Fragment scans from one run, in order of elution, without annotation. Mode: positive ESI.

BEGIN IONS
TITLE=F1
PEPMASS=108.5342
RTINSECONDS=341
97.5144 182
98.5109 999
100.2529 50
END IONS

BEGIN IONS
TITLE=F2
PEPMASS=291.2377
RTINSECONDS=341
95.0831 357
99.0543 315
135.9372 375
137.1298 249
142.1098 305
149.1312 575
175.1467 396
175.1630 315
178.0131 231
178.8910 428
205.1952 298
231.2076 999
231.2417 326
234.1233 228
236.1713 235
248.2345 273
268.9410 294
269.9459 449
END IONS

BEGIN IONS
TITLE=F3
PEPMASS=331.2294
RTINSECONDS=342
141.0906 123
165.0676 141
237.2127 56
261.1345 137
268.8674 90
270.0703 99
271.2042 999
272.2056 387
273.2085 97
295.1957 145
313.2175 136
313.3583 153
319.6541 144
END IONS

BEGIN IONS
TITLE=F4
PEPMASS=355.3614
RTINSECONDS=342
177.1629 136
245.2367 151
261.8724 232
282.2776 999
283.2868 335
295.8925 158
300.1605 92
300.1981 50
331.3052 131
342.0452 129
END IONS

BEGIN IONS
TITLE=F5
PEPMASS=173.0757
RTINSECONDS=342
136.9726 210
147.0693 250
156.1827 140
167.9467 204
173.0783 999
END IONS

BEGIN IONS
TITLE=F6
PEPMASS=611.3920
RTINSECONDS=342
75.0436 431
103.0716 723
104.0759 400
117.0912 999
131.1050 634
145.0809 400
161.1185 534
175.1268 720
177.1069 427
189.0199 424
227.1818 420
317.1915 551
346.8444 465
436.8770 469
475.2802 417
508.8379 403
577.1132 441
593.8077 396
END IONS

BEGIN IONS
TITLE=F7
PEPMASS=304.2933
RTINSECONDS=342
91.0566 815
212.2351 999
213.2384 89
258.9062 180
266.1357 117
282.0081 119
302.7071 78
END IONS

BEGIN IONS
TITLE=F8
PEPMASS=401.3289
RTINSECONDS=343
145.0971 32
146.0808 41
178.1147 49
270.2409 80
281.2465 48
282.2771 999
283.2847 92
292.9059 39
294.9142 33
296.2867 39
305.1174 34
330.0003 31
330.1263 48
353.8701 59
359.8797 41
388.1789 38
399.2061 36
399.3759 33
END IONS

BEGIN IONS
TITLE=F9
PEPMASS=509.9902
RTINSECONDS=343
99.0831 232
133.0807 173
191.1276 175
228.9134 266
321.9240 189
333.1486 191
339.2317 180
341.9384 187
342.9030 198
369.8477 175
395.4822 260
408.8298 264
423.3191 184
470.7954 184
487.7007 180
491.2992 209
498.9895 184
507.4956 999
END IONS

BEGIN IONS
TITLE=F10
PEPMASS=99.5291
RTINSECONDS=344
81.5207 163
88.0234 218
88.5204 207
90.5266 349
91.5236 147
97.0272 204
99.5287 999
END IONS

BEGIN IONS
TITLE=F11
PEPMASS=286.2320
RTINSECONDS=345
86.0613 20
95.0827 12
104.0702 566
105.0743 47
166.1624 14
183.1747 26
268.2267 121
269.2241 23
278.9311 19
286.2357 999
END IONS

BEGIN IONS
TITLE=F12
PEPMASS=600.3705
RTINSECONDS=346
103.0760 128
204.1492 142
229.1458 122
290.0986 215
293.8130 158
316.2859 139
372.2373 142
386.0156 153
453.4959 159
486.9600 155
524.3195 127
550.3072 145
574.3408 153
582.8474 131
597.3566 209
597.8887 139
598.4304 212
600.3757 999
END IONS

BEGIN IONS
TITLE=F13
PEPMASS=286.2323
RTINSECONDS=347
86.0600 32
104.0696 999
105.0734 42
183.1750 26
268.2250 241
269.2305 44
END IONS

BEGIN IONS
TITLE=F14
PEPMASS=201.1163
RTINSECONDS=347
159.9405 552
159.9668 690
179.0056 528
182.1522 625
196.0518 999
END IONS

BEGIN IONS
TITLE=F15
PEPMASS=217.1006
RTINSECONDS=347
112.9900 90
176.0259 82
177.1007 20
183.1686 70
191.0096 77
191.0585 115
197.0993 80
207.1228 122
217.1038 999
END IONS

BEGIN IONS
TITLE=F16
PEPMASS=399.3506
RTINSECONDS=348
296.2931 999
297.2960 177
END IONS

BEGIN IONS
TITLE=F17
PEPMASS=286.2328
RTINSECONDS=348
95.0842 196
104.0721 524
183.1327 83
183.1705 122
230.9298 121
235.2057 168
257.9003 170
260.1153 38
266.9458 170
268.2037 68
268.2293 177
286.2369 999
END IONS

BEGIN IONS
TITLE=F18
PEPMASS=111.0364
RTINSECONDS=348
74.9737 999
88.0218 972
98.9515 232
100.0305 910
END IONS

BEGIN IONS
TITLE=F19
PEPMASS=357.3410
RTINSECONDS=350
123.1171 40
269.2440 21
282.2784 52
296.2938 999
297.2978 184
312.8760 22
330.3927 22
355.1537 102
355.3670 25
END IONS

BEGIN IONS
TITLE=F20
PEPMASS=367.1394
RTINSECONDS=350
156.0522 213
220.0946 236
225.1481 282
243.1600 595
261.1776 219
270.1948 269
285.1824 205
287.1870 999
288.1965 240
295.1819 288
300.8929 232
305.2040 414
306.2054 240
306.2832 180
323.3124 182
349.1400 366
353.2121 201
365.2222 182
END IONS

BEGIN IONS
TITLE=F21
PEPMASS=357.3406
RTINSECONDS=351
296.2931 999
297.2972 191
298.3021 40
355.1561 33
END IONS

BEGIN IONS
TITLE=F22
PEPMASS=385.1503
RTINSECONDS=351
133.0679 50
223.1455 47
225.1524 74
241.1454 94
243.1558 52
261.1724 97
269.1777 172
270.1873 81
279.1858 79
287.1864 177
288.1907 68
305.1973 185
323.2143 77
349.1376 83
356.2103 64
367.1462 999
367.2572 52
368.1421 95
END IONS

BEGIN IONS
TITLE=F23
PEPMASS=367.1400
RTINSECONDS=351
225.1516 267
241.1422 401
243.1600 327
259.2105 158
260.1664 151
261.1725 760
265.8585 253
269.1792 262
287.1867 999
292.0979 151
303.1826 216
305.1982 797
306.2015 262
316.9693 216
347.1872 178
351.2663 172
352.8708 190
365.2269 169
END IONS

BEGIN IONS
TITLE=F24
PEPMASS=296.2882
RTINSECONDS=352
111.1138 265
135.0585 211
173.0938 246
178.0962 185
194.9384 206
206.9741 40
234.9941 209
235.1940 113
238.1883 61
241.0684 171
245.2237 113
266.9460 232
268.1998 188
270.9191 143
279.2328 122
280.2354 230
296.2923 999
END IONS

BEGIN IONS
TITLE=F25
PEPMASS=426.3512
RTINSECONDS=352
115.0855 54
117.0827 45
148.1219 46
152.1482 44
154.1232 41
162.0748 48
181.0912 44
212.2294 47
285.1544 72
295.9571 43
307.2583 617
308.2666 109
308.2938 66
311.8668 51
321.8787 43
345.1801 64
351.1413 75
426.3552 999
END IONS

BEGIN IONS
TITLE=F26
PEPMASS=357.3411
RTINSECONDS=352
130.0500 24
239.2380 21
296.2926 999
297.2980 211
355.1541 59
357.3458 779
END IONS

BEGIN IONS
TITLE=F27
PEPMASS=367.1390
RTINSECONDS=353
223.1430 415
241.1424 769
243.1671 810
251.0791 536
259.1515 367
261.1701 600
269.1764 810
279.1826 346
287.1870 999
289.2228 306
303.1730 298
305.1967 395
312.3302 326
323.2185 354
345.1741 326
349.1350 548
363.4209 330
367.1439 838
END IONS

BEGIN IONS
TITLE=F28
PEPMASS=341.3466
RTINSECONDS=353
175.1238 28
197.1029 28
232.8526 17
233.9306 21
240.2311 19
252.9682 19
266.9585 19
285.9023 22
296.2938 705
297.2964 172
303.8814 24
333.1457 23
341.3509 999
END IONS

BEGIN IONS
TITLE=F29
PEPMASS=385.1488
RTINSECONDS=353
109.1033 157
133.0620 313
172.0656 186
225.1521 285
241.1525 190
243.1629 329
261.1762 183
287.1864 420
288.1916 239
305.1988 120
323.2243 112
345.8785 123
359.8597 123
367.1504 999
368.8742 135
369.3159 238
383.2364 121
383.2813 150
END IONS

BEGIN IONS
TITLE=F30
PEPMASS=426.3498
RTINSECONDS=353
111.0388 129
117.9967 96
120.0990 98
145.0487 103
146.1156 122
173.1349 131
191.0562 112
233.0808 123
237.1892 128
244.2185 122
277.1227 99
307.2617 999
308.2621 297
313.8799 135
369.3648 137
388.3493 91
410.0457 131
424.3369 179
END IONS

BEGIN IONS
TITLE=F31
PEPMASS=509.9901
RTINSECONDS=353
99.9862 283
165.1002 283
230.9261 302
267.1686 405
269.0904 360
297.9285 337
334.1723 276
338.9070 340
343.1845 289
347.1736 260
399.2722 283
419.8803 267
428.8331 344
446.2780 289
447.3365 273
498.4888 649
507.4977 999
507.9875 633
END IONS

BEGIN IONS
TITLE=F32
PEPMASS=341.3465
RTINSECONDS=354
115.0725 12
210.0784 11
212.9162 11
226.0159 13
229.8918 10
247.1311 11
277.8581 25
286.9564 13
291.0839 10
296.2953 406
297.2924 69
299.8986 11
303.8928 11
313.8671 10
314.8863 11
322.9931 11
330.8868 10
341.3515 999
END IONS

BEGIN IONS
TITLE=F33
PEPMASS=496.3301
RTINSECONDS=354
104.1057 392
184.0707 999
185.0725 75
185.7809 78
186.0798 76
228.1996 86
258.1077 227
263.1778 87
283.2567 81
285.8721 92
314.2840 89
321.9401 82
360.8770 98
390.3611 141
434.2809 91
455.7660 144
478.3287 206
479.3304 159
END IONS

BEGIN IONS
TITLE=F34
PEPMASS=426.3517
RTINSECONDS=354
135.0455 223
207.0524 197
220.9329 229
266.8425 340
291.1206 226
307.2599 765
308.2614 390
308.2961 242
320.9998 220
321.0566 191
327.8910 223
334.1473 433
369.8344 223
378.0103 210
379.2694 247
390.0444 202
393.1517 316
426.3542 999
END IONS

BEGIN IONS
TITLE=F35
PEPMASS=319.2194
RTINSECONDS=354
95.0805 594
107.0898 594
170.1440 603
207.1194 537
225.1600 710
239.8423 669
239.9373 908
250.9311 421
253.1817 908
260.8232 619
265.2148 603
276.9240 512
297.0342 603
299.2402 718
301.2159 818
311.1919 883
316.3001 446
317.2971 999
END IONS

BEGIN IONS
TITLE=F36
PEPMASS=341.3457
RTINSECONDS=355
163.0795 28
240.2379 33
241.9320 20
294.2769 55
296.2923 999
297.2964 275
339.2675 167
END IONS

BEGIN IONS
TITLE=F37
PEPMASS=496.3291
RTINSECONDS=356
134.0854 253
147.1013 193
171.1431 206
184.0726 344
227.2006 423
267.9910 206
293.2007 198
301.2475 230
339.8249 189
399.3560 213
399.8545 264
410.2789 191
416.7899 213
462.5270 208
479.3276 264
480.7690 208
493.9446 219
496.3334 999
END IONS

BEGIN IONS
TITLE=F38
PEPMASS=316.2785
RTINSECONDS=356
88.0735 61
89.0786 18
106.0856 516
106.1269 10
107.0882 30
255.2305 97
256.2344 11
298.2747 25
316.2826 999
END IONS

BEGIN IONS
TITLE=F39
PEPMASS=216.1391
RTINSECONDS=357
150.9738 999
180.1057 832
192.9828 583
END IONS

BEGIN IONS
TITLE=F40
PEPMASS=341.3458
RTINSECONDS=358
115.0770 33
218.0080 25
235.8475 41
250.1845 28
252.9245 34
282.2774 26
296.2941 999
297.2950 216
321.0782 29
322.3909 22
324.2139 28
332.8368 28
339.2697 50
339.8341 24
END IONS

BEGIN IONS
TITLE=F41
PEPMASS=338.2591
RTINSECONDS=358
202.1046 468
206.0214 354
245.0807 430
267.8484 282
291.2257 160
296.2967 426
321.1679 325
330.6961 476
336.2592 375
338.2641 999
END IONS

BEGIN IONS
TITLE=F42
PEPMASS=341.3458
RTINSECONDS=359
91.0510 35
165.0918 36
187.9097 34
239.2440 60
241.1288 25
259.1550 33
282.2749 33
290.9057 44
296.2364 28
296.2944 999
296.9703 32
297.2959 110
298.3007 99
298.7386 25
303.1108 24
305.8861 24
END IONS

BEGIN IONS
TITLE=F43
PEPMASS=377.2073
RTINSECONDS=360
179.1797 110
184.0903 138
211.0833 104
212.9133 155
263.0729 113
265.2555 86
276.2514 85
277.1267 96
297.2418 999
298.1226 127
298.2399 151
300.8948 102
327.8748 77
331.2077 86
334.2140 85
341.2284 79
353.2036 133
356.8781 113
END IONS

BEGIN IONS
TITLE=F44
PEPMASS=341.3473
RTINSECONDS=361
169.0490 39
234.8567 43
248.8873 37
288.9253 23
290.0944 43
290.8952 27
296.2929 615
297.2930 51
339.3317 43
341.3517 999
END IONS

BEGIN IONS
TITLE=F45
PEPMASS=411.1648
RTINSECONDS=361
225.1439 105
241.1453 213
261.1228 105
261.1722 326
267.1638 118
269.1826 123
279.1900 175
287.1816 173
305.2011 183
313.2113 158
329.1979 98
331.2133 999
332.2302 100
346.0213 108
349.2231 233
350.2418 105
393.1738 237
395.1542 103
END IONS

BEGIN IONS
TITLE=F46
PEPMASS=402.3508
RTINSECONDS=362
85.0644 24
142.9371 23
177.0900 21
270.2398 25
283.2612 999
284.2627 183
285.2664 33
297.2919 32
319.2277 25
336.8646 24
400.1774 55
END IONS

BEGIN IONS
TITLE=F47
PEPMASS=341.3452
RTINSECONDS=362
153.1292 83
163.0777 62
185.0629 121
245.2392 71
260.9889 64
269.2752 65
296.2050 34
296.2932 999
296.8144 29
297.2958 270
298.9204 50
325.2269 34
326.9231 74
339.1130 150
339.2505 74
339.3250 76
END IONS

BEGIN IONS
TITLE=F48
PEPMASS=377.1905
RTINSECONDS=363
222.9472 55
230.9953 47
287.1855 104
289.0941 37
295.2734 35
297.2391 999
297.3501 65
298.2497 294
299.2374 74
317.2023 62
332.8712 113
337.2062 58
341.2271 41
350.9055 48
355.2119 56
357.1894 50
375.2528 45
377.1922 173
END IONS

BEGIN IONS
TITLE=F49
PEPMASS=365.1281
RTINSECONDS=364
122.1165 102
151.1458 717
179.0350 606
209.1171 615
232.8609 162
256.1555 640
267.2173 111
292.9154 999
295.0359 828
305.9144 546
321.1287 555
324.8702 862
328.2189 768
328.2695 520
359.8709 452
361.7665 239
END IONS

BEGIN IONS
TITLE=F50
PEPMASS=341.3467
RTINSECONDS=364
141.0134 70
156.0783 80
163.0719 412
234.0445 58
234.9332 96
247.1018 76
256.0291 75
268.2524 57
291.0967 108
296.0234 63
296.2934 999
297.2986 295
298.3020 104
302.1869 91
317.8853 61
338.9374 49
339.3456 48
339.7375 47
END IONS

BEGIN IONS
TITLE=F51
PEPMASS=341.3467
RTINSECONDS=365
105.0342 53
120.0313 65
137.1301 54
163.0760 119
205.0334 42
268.2799 61
270.9164 66
275.8521 77
296.2934 482
296.7358 23
297.2959 322
298.3726 27
298.9117 65
299.1607 44
322.9015 79
339.2459 98
339.3373 200
341.3499 999
END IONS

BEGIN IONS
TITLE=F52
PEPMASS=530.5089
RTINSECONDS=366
89.0578 262
89.0847 295
117.0925 361
133.0878 299
159.0332 292
218.0987 310
240.1425 401
346.2197 292
369.7683 262
402.8394 354
420.4860 445
441.2379 328
461.2766 405
499.7122 343
501.1402 361
505.2841 306
507.5067 999
510.0286 532
END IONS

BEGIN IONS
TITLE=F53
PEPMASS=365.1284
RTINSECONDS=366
102.0896 99
139.1117 142
152.0556 146
174.9717 79
197.0983 163
204.9601 86
222.1817 79
225.8574 74
245.1105 59
288.8091 93
294.2703 97
307.1529 67
324.3781 91
340.2020 163
354.2026 52
362.2605 96
363.1211 87
365.1320 999
END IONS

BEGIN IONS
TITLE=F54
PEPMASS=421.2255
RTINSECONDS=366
149.0578 148
157.0585 194
175.0944 254
244.9884 228
321.1402 311
341.2632 556
342.2595 136
343.2811 161
353.1509 136
354.8694 152
358.8219 143
374.8403 164
378.7063 254
388.8828 226
404.2156 171
404.9339 152
419.0428 166
419.1738 999
END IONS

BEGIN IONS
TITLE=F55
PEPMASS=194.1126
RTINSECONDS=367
174.9735 673
175.9739 792
176.9744 999
178.0863 239
179.0166 890
END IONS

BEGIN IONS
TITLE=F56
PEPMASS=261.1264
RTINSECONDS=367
177.0525 90
182.9386 117
186.1188 99
202.8940 60
219.0178 66
244.9932 75
248.9805 59
251.9691 65
261.1287 999
END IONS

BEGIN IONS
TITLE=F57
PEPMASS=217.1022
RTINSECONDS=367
156.9567 73
174.9865 93
190.9687 74
192.9799 40
217.1039 999
END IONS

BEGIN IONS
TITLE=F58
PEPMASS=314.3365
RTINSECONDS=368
123.1155 751
189.1211 999
240.7928 174
241.1616 980
255.9509 577
258.0901 651
287.1676 705
312.3694 467
END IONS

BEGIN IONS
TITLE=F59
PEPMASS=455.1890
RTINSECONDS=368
133.1173 117
204.9915 169
215.0865 105
261.1693 196
287.1872 177
305.1968 225
323.3113 162
333.8211 130
360.8743 145
375.2458 163
376.2052 105
378.1948 131
380.8436 175
389.3443 104
402.3202 104
437.1870 999
438.1939 193
455.1874 535
END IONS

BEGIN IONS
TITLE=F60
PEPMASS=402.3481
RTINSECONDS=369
85.0365 133
134.1281 126
173.1256 95
244.2088 114
257.2131 136
283.2606 999
284.2675 353
316.7479 90
320.2874 135
340.2244 94
341.2725 90
343.3671 152
345.8325 162
353.4130 118
386.8491 95
393.1650 135
400.3403 942
400.4462 93
END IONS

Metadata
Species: Homo sapiens
Instrument: maXis
Preparation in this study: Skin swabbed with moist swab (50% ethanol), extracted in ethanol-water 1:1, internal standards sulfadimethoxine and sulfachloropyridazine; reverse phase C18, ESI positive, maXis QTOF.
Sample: material: facial skin swab; clinical group: healthy; method: C18 reverse phase, ESI positive, maXis; extract: ethanol-water 1:1
Data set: Shiseido skin samples
